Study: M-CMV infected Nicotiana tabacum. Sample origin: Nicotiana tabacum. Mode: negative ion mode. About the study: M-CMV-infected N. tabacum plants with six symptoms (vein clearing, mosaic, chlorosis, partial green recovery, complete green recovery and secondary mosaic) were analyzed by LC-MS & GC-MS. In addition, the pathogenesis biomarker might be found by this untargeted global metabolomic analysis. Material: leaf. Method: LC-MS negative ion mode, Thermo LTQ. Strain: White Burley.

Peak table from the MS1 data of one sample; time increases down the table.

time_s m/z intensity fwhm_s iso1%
99 231.1 3.9e3 2 -
100 370.3 7.1e2 3 -
100 309.0 4.4e3 2 16
100 266.1 1.6e3 3 -
100 154.1 1.2e3 3 -
100 420.3 5.8e2 4 -
100 417.2 5.7e2 3 -
101 228.1 1.3e3 3 -
101 473.3 1.3e3 2 -
101 236.1 9.7e2 7 -
101 267.1 8.9e2 4 -
101 474.5 7.6e2 4 -
101 989.2 6.7e2 3 -
101 430.2 1.8e3 2 -
102 369.1 4.6e3 2 24
102 301.0 2.4e3 2 19
102 384.2 2.3e3 2 -
102 297.2 1.2e3 3 -
102 361.3 7.4e2 2 -
102 364.3 6.7e2 6 -
102 434.2 5.8e2 2 -
102 251.0 2.3e3 3 -
102 529.2 2.2e3 2 31
102 433.2 1.0e3 3 -
103 393.1 2.1e3 2 28
103 279.1 1.7e3 3 -
103 367.1 1.4e3 3 -
103 373.2 1.4e3 3 -
103 307.1 1.1e3 3 23
103 272.2 6.8e2 4 -
103 366.1 6.7e2 3 -
103 355.0 3.0e3 2 -
103 190.1 1.3e3 3 -
104 351.1 1.3e3 3 -
104 666.3 1.2e3 3 58
104 215.2 1.1e3 3 -
104 246.1 1.0e3 3 -
104 187.1 5.0e3 3 -
104 243.1 2.0e3 3 -
104 352.2 1.3e3 5 -
104 217.1 1.3e3 7 -
104 333.2 8.7e2 3 35
104 515.3 6.3e2 3 -
105 375.1 5.4e2 12 -
105 372.1 5.6e3 2 23
105 403.2 9.4e2 2 42
105 425.3 5.3e2 5 -
106 385.1 4.0e3 2 25
106 337.3 6.2e2 3 -
106 343.1 3.6e3 2 18
106 447.3 1.5e3 3 -
107 293.1 1.0e3 5 -
107 431.2 8.8e2 3 -
107 275.1 7.8e2 4 -
107 296.3 6.7e2 3 -
107 250.4 1.7e3 11 -
107 263.1 1.4e3 4 -
107 417.1 1.2e3 2 -
107 335.1 7.3e2 6 -
108 262.3 1.4e3 4 -
108 314.1 7.4e2 3 -
108 398.1 6.9e2 2 -
108 247.1 5.8e2 8 -
108 317.2 2.2e3 2 -
108 258.2 1.3e3 3 -
108 160.2 1.0e3 9 -
109 504.2 5.6e3 2 22
109 291.1 7.2e2 2 -
109 389.1 7.2e2 8 -
109 287.1 1.6e3 2 -
110 82.5 6.3e2 4 -
110 429.2 1.5e3 2 -
110 336.0 1.1e3 3 33
110 292.4 6.4e2 4 -
111 379.2 6.6e2 9 -
111 387.3 5.4e2 5 -
111 381.2 1.5e3 2 -
111 189.0 1.0e3 5 -
112 155.1 2.4e3 4 -
112 311.2 1.6e3 2 30
112 295.2 1.4e3 2 -
112 347.1 8.8e2 3 -
112 329.1 1.6e3 3 -
112 377.2 6.5e2 3 -
113 504.2 3.0e3 2 -
113 433.2 1.2e3 2 -
113 304.0 1.2e3 5 -
113 509.1 7.6e2 2 50
113 434.3 5.8e2 3 -
113 345.0 2.2e3 2 34
114 347.2 1.9e3 2 23
114 317.3 1.1e3 2 -
114 373.2 8.4e2 4 -
114 445.2 5.6e2 2 -
115 342.0 3.3e3 2 33
115 256.2 2.6e3 4 -
115 230.0 2.1e3 3 -
115 279.1 2.1e3 2 -
115 231.1 1.8e3 2 -
115 315.0 1.7e3 3 36
115 218.0 1.6e3 2 -
115 240.1 1.6e3 2 -
115 244.1 1.4e3 5 -
115 229.1 1.4e3 3 -
115 289.1 1.3e3 2 -
115 452.2 1.2e3 3 -
115 384.2 1.2e3 2 -
115 385.2 1.1e3 2 -
115 290.0 9.8e2 2 -
115 451.2 8.9e2 3 -
115 554.5 8.7e2 1 -
115 383.2 8.4e2 2 -
115 382.2 8.4e2 3 -
115 216.1 7.7e2 3 -
115 539.4 7.5e2 1 -
115 540.4 7.2e2 2 -
115 274.2 7.2e2 3 -
115 303.0 6.5e2 4 -
115 366.4 6.3e2 3 -
115 444.4 6.2e2 3 -
115 352.1 6.1e2 3 -
115 358.2 6.0e2 5 -
115 442.2 5.7e2 4 -
115 341.2 5.6e2 5 -
115 307.2 4.3e3 2 19
115 217.0 1.3e3 2 -
115 257.1 1.0e3 5 -
115 359.1 9.3e2 4 34
115 553.3 6.1e2 5 -
116 355.1 2.9e3 2 21
116 111.1 2.0e3 8 -
116 323.2 1.6e3 2 -
116 421.1 6.9e2 2 35
116 314.3 6.5e2 14 -
116 443.3 5.6e2 4 -
116 415.3 5.2e2 4 -
116 270.1 4.3e3 2 19
116 275.2 2.4e3 2 11
116 398.7 2.0e3 1 -
116 333.1 1.8e3 2 -
116 176.1 1.5e3 2 -
116 235.0 1.0e3 4 -
116 400.9 5.9e2 4 -
116 260.1 5.9e2 6 -
117 222.1 2.5e3 3 -
117 551.2 2.0e3 2 26
117 248.1 1.9e3 2 -
117 210.0 1.7e3 3 -
117 369.1 1.6e3 2 -
117 351.2 1.0e3 2 -
117 306.1 1.0e3 3 -
117 354.1 1.0e3 3 -
117 457.3 9.6e2 2 -
117 387.3 8.0e2 2 -
117 449.2 7.3e2 2 -
117 403.1 7.2e2 2 -
117 435.3 7.0e2 2 -
117 224.1 7.0e2 5 -
117 370.1 6.7e2 4 -
117 458.4 6.1e2 4 -
117 388.6 5.7e2 6 -
117 236.1 2.4e3 3 -
117 326.1 1.3e3 4 -
117 282.0 9.0e2 5 -
118 132.3 3.6e3 18 -
118 325.2 8.0e2 8 -
118 90.3 2.5e3 6 -
118 419.3 1.8e3 3 31
118 515.2 1.6e3 4 47
118 445.1 1.1e3 3 -
119 327.2 2.7e3 3 26
119 335.1 1.0e3 3 -
119 331.2 6.7e2 4 -
119 266.1 1.5e3 2 -
119 265.1 1.2e3 3 -
119 399.3 1.0e3 4 -
120 96.3 2.5e3 9 -
120 504.2 2.0e3 3 -
120 431.2 8.2e2 3 -
120 432.3 6.6e2 3 -
121 481.3 1.4e3 2 34
121 401.1 7.6e2 5 -
121 398.1 7.1e2 2 -
121 324.1 6.5e2 3 -
121 275.0 1.4e3 2 21
121 739.1 8.0e2 3 -
121 300.7 5.6e2 6 -
121 592.3 5.4e2 3 -
122 436.3 1.9e3 2 21
122 345.1 1.3e3 2 -
122 387.2 1.0e3 3 -
122 551.3 8.7e2 3 -
122 445.2 8.3e2 3 -
122 403.2 6.7e2 3 -
122 511.5 5.3e2 7 -
123 160.3 1.0e3 6 -
123 251.9 9.9e2 4 -
123 352.3 7.8e2 7 -
123 288.2 7.0e2 4 -
123 324.8 6.2e2 2 -
123 489.0 1.1e3 2 -
123 319.4 7.9e2 4 -
123 252.2 6.8e2 8 -
124 504.1 2.8e3 3 38
124 247.2 2.7e3 2 -
124 382.2 1.4e3 2 -
124 407.4 8.1e2 3 -
124 292.3 6.2e2 4 -
124 449.2 2.0e3 2 25
124 216.2 9.1e2 2 -
124 156.1 7.1e2 8 -
124 286.2 6.6e2 5 -
125 499.3 6.7e2 3 -
125 173.0 3.7e3 3 -
125 294.1 1.3e3 2 -
125 411.1 1.1e3 2 -
126 347.1 1.5e3 2 25
126 317.3 7.1e2 30 -
126 359.1 6.5e2 5 -
126 648.2 5.2e2 4 -
127 182.1 3.7e3 2 -
127 592.2 2.6e3 2 24
127 337.2 1.7e3 3 -
127 289.2 1.5e3 2 -
127 266.2 8.6e2 3 -
127 338.2 6.6e2 4 -
127 259.1 9.4e2 15 -
127 329.1 8.5e2 13 -
127 206.1 7.6e2 3 -
128 106.2 1.7e3 3 -
128 453.3 6.9e2 5 -
128 361.2 2.0e3 3 18
128 452.3 8.0e2 4 -
129 188.1 2.8e3 2 -
129 349.2 1.5e3 3 35
129 461.2 6.9e2 2 -
129 529.3 3.1e3 2 33
129 331.2 1.3e3 2 27
129 230.1 1.3e3 5 -
129 270.2 1.0e3 6 -
129 262.2 9.1e2 3 -
129 265.2 9.0e2 10 -
129 267.2 8.3e2 7 -
129 313.2 7.1e2 3 -
130 253.2 3.7e3 3 -
130 292.1 3.3e3 3 30
130 271.0 2.2e3 3 -
130 231.1 2.0e3 5 -
130 302.1 2.0e3 2 -
130 246.1 1.9e3 2 -
130 859.3 1.9e3 2 -
130 895.4 1.4e3 2 55
130 272.1 1.2e3 4 -
130 212.1 1.1e3 7 -
130 307.1 9.5e2 4 -
130 322.0 8.9e2 4 -
130 108.1 8.5e2 21 -
130 355.1 8.3e2 3 -
130 309.0 8.1e2 2 -
130 273.1 7.9e2 7 -
130 623.3 7.8e2 3 -
130 299.2 7.7e2 8 -
130 395.2 7.6e2 4 -
130 240.1 7.3e2 3 -
130 477.2 6.8e2 3 -
130 202.2 6.8e2 3 -
130 503.4 6.6e2 3 -
130 320.6 6.0e2 4 -
130 889.2 5.8e2 2 -
130 291.2 5.8e2 6 -
130 354.4 5.7e2 6 -
130 298.2 5.5e2 3 -
130 655.3 5.4e2 4 -
130 455.3 5.6e3 2 45
130 440.3 5.5e3 2 41
130 647.4 4.0e3 1 -
130 663.4 3.8e3 2 -
130 624.2 3.2e3 3 -
130 414.4 2.8e3 2 -
130 258.1 2.7e3 2 -
130 201.2 2.4e3 6 -
130 307.9 2.3e3 3 -
130 222.3 2.1e3 3 -
130 244.2 1.9e3 2 -
130 446.2 1.4e3 2 47
130 856.5 1.2e3 2 -
130 224.3 1.0e3 3 -
130 321.3 1.0e3 2 -
130 369.3 9.9e2 3 -
130 381.2 9.5e2 2 -
130 668.5 8.7e2 2 -
130 879.7 7.8e2 4 -
130 938.6 7.5e2 2 -
130 628.1 7.3e2 3 37
130 319.3 7.2e2 3 -
130 652.5 7.2e2 2 -
130 491.2 7.2e2 2 -
130 517.1 6.9e2 4 -
130 397.3 6.7e2 5 -
130 384.2 6.6e2 3 -
130 481.2 6.3e2 5 -
130 518.2 6.1e2 4 -
130 499.3 5.9e2 2 -
131 438.3 2.6e3 2 -
131 248.1 1.9e3 3 -
131 454.6 1.6e3 4 -
131 278.2 1.2e3 2 -
131 621.2 9.3e2 2 -
131 396.2 7.8e2 3 -
131 388.4 7.3e2 4 -
131 306.1 6.6e2 3 -
131 670.4 6.0e2 4 -
131 544.3 5.5e2 7 -
131 382.3 5.5e2 3 -
131 412.0 4.3e3 2 28
131 295.2 1.7e3 2 -
131 411.3 1.6e3 2 -
131 434.3 1.4e3 2 -
131 220.2 1.3e3 2 -
131 373.2 1.2e3 2 -
131 264.2 9.2e2 7 -
131 410.3 8.7e2 3 -
131 324.1 8.5e2 3 -
131 435.2 7.4e2 2 -
131 658.6 6.0e2 3 -
131 644.4 5.6e2 3 -
131 407.0 1.7e3 2 32
131 429.2 1.1e3 2 -
131 311.2 1.1e3 4 -
131 287.1 9.6e2 3 -
131 451.2 8.1e2 3 -
131 340.1 6.9e2 2 -
131 433.4 6.8e2 5 -
131 335.2 5.4e2 3 -
132 289.1 3.7e3 2 19
132 245.1 3.4e3 3 -
132 386.3 1.3e3 3 -
132 303.0 5.9e2 3 -
132 251.1 1.0e3 11 -
132 383.3 8.6e2 3 -
132 423.2 7.2e2 3 -
132 457.3 6.0e2 7 -
133 357.0 8.1e2 5 -
133 377.1 7.0e2 3 -
133 403.2 1.6e3 2 -
134 411.3 9.3e2 2 -
135 159.1 4.9e3 3 -
135 365.2 9.6e2 4 -
135 289.0 1.7e3 3 -
135 389.2 1.1e3 4 -
136 361.3 2.7e3 2 20
136 96.2 2.6e3 21 -
136 263.1 2.4e3 2 -
136 417.3 1.4e3 3 -
136 433.3 2.5e3 2 20
136 307.3 2.1e3 3 -
136 461.2 1.2e3 4 32
137 192.9 2.9e3 7 -
137 277.2 1.5e3 3 24
137 368.0 4.4e3 3 19
137 407.2 1.1e3 3 -
137 233.2 1.1e3 6 -
137 390.1 8.1e2 3 -
137 398.6 6.0e2 5 -
137 401.1 5.8e2 7 -
138 385.1 1.6e3 3 -
138 421.0 1.5e3 3 35
138 218.1 7.9e2 3 -
138 317.0 7.8e2 5 -
138 387.0 7.4e2 7 -
138 346.9 5.8e2 4 -
138 409.2 5.4e2 4 -
138 192.3 2.0e3 3 -
138 222.2 1.7e3 4 -
138 336.2 1.2e3 3 -
138 321.2 8.4e2 2 -
138 386.2 8.2e2 6 -
139 236.3 2.1e3 3 -
139 455.2 1.2e3 2 -
139 202.1 7.2e2 5 -
139 513.2 3.0e3 10 37
139 393.2 1.5e3 2 -
139 592.2 7.1e2 4 40
140 343.1 6.1e2 6 -
140 307.1 4.3e3 2 19
140 289.2 1.6e3 2 -
140 784.2 1.5e3 2 28
140 361.2 9.8e2 3 -
140 333.1 6.3e2 4 -
141 417.3 1.9e3 3 30
141 605.1 5.3e2 3 -
141 349.2 1.8e3 2 -
141 265.2 9.6e2 3 -
141 292.1 9.2e2 4 -
141 416.4 5.5e2 6 -
141 479.3 5.3e2 3 -
142 450.2 2.0e3 4 41
142 278.5 8.2e2 4 -
142 449.9 3.0e3 4 28
142 222.8 2.4e3 25 -
